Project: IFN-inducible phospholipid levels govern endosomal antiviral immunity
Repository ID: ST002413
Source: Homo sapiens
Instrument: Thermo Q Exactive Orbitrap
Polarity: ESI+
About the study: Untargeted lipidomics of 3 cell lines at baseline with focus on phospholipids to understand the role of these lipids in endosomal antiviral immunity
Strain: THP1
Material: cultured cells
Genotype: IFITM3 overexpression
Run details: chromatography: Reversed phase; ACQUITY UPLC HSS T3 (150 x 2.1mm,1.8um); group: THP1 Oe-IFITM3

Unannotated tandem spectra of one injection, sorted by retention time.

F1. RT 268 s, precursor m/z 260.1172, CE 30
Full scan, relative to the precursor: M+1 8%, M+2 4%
- +++, 20-100%: 98.976, 116.986, 160.046, 176.983
- ++, 5-20%: 134.997, 142.035, 158.013, 158.972, 177.043, 178.056

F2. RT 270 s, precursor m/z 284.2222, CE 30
- +++, 20-100%: 57.071, 69.071, 71.086, 95.086, 104.993, 109.101, 164.929, 189.997, 240.231, 249.185

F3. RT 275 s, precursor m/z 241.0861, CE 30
- +++, 20-100%: 98.976, 116.986, 158.012, 160.045, 176.983
- ++, 5-20%: 119.019, 140.002, 142.035, 161.066, 175.985

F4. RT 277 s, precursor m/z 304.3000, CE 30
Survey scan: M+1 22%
- +++, 20-100%: 91.055, 240.232, 304.299
- ++, 5-20%: 58.066, 82.926, 104.993, 128.955, 212.238, 264.930, 282.317

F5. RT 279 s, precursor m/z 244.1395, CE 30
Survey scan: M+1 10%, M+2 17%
- +++, 20-100%: 98.976, 101.009, 116.986, 119.019, 137.030, 142.035, 160.045, 161.066, 179.076
- ++, 5-20%: 162.043

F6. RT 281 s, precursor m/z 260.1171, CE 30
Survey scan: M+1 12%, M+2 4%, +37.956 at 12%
- +++, 20-100%: 98.976, 116.986, 160.045, 176.983
- ++, 5-20%: 134.996, 140.002, 158.013, 158.972, 176.023, 178.056

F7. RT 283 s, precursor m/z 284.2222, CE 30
- +++, 20-100%: 59.061, 95.086, 104.993, 128.954, 240.233

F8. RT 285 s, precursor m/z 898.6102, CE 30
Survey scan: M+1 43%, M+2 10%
- +++, 20-100%: 71.882, 89.060, 92.076, 133.086, 156.826, 643.194, 873.285

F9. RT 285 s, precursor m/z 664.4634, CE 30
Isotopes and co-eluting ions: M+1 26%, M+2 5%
- +++, 20-100%: 57.291, 76.863, 92.077, 133.086, 339.279

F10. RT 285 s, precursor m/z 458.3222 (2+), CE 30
- +++, 20-100%: 82.542, 87.045, 124.569, 179.198, 191.381, 246.722, 257.641, 301.501, 304.954, 669.663

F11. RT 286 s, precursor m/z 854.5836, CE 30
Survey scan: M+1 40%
- +++, 20-100%: 89.060, 92.076, 120.041, 133.086, 162.818, 254.846, 319.008

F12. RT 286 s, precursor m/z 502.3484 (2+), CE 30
- +++, 20-100%: 71.086, 80.542, 89.060, 92.076, 102.129, 133.086, 224.760, 273.874, 780.602, 789.402

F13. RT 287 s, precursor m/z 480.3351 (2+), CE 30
- +++, 20-100%: 69.521, 89.060, 151.331, 195.736, 264.339, 338.731, 485.382, 628.975, 758.586, 807.193

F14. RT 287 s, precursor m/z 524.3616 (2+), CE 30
- +++, 20-100%: 80.149, 90.957, 191.396, 288.909, 315.230, 1015.279

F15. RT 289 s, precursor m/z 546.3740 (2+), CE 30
- +++, 20-100%: 89.060, 133.086, 152.377, 161.882, 175.640, 326.854, 404.302, 413.454, 650.282, 835.293

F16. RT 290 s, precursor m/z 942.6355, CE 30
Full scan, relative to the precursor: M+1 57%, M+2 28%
- +++, 20-100%: 69.981, 87.045, 89.060, 92.078, 259.725, 368.697, 511.014, 514.401, 534.699, 599.279

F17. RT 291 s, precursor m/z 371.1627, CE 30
- +++, 20-100%: 59.061, 85.029, 129.055, 147.065, 268.263

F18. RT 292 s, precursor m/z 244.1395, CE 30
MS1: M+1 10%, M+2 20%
- +++, 20-100%: 98.976, 101.009, 116.986, 119.019, 137.030, 142.035, 160.045, 161.066, 179.076
- ++, 5-20%: 121.017

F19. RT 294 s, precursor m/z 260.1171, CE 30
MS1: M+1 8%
- +++, 20-100%: 98.976, 116.986, 160.045, 176.983
- ++, 5-20%: 132.139, 134.996, 158.013, 158.973, 176.023, 178.056

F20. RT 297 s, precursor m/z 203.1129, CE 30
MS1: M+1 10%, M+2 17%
- +++, 20-100%: 57.071, 98.976, 119.019, 142.035, 149.023, 160.046, 176.983, 177.981
- ++, 5-20%: 101.009, 116.986

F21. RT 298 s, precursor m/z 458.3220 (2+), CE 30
- +++, 20-100%: 88.113, 89.060, 133.086, 138.904, 190.607, 197.745, 274.225, 281.851, 541.008, 588.027

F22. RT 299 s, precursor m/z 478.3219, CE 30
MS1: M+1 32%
- +++, 20-100%: 478.322
- ++, 5-20%: 89.060, 92.075, 133.086, 136.941, 150.821
- +, 0-5%: 50.974, 76.056, 157.918, 242.169

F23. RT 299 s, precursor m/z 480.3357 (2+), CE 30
- +++, 20-100%: 478.322
- ++, 5-20%: 71.086, 77.253, 89.060, 92.075, 133.086, 136.940, 165.090, 200.910, 480.331

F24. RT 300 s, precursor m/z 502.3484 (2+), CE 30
- +++, 20-100%: 89.060, 100.151, 102.128, 114.680, 133.086, 163.643, 186.474, 499.148, 541.519, 631.741

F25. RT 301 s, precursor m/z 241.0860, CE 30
- +++, 20-100%: 98.976, 116.986, 158.012, 160.045, 176.983
- ++, 5-20%: 140.002, 142.035, 158.973, 161.066, 175.986

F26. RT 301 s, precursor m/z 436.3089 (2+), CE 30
- +++, 20-100%: 71.086, 87.044, 89.060, 98.548, 104.521, 139.453, 177.202, 307.196, 362.241, 558.830

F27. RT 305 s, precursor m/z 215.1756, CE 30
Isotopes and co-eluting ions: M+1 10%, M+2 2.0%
- +++, 20-100%: 98.976, 114.092, 116.972, 116.986, 155.118, 155.995, 175.985, 176.983, 194.993, 215.176

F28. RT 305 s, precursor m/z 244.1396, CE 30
- +++, 20-100%: 98.976, 101.008, 116.986, 119.019, 137.029, 142.035, 160.045, 161.066, 179.076
- ++, 5-20%: 162.043

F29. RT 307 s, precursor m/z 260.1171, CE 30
- +++, 20-100%: 98.976, 116.986, 158.972, 160.046, 176.983
- ++, 5-20%: 132.138, 140.002, 142.035, 158.012, 176.023

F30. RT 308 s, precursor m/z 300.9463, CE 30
- +++, 20-100%: 102.092, 136.941, 152.866, 240.232
- ++, 5-20%: 79.933, 156.973
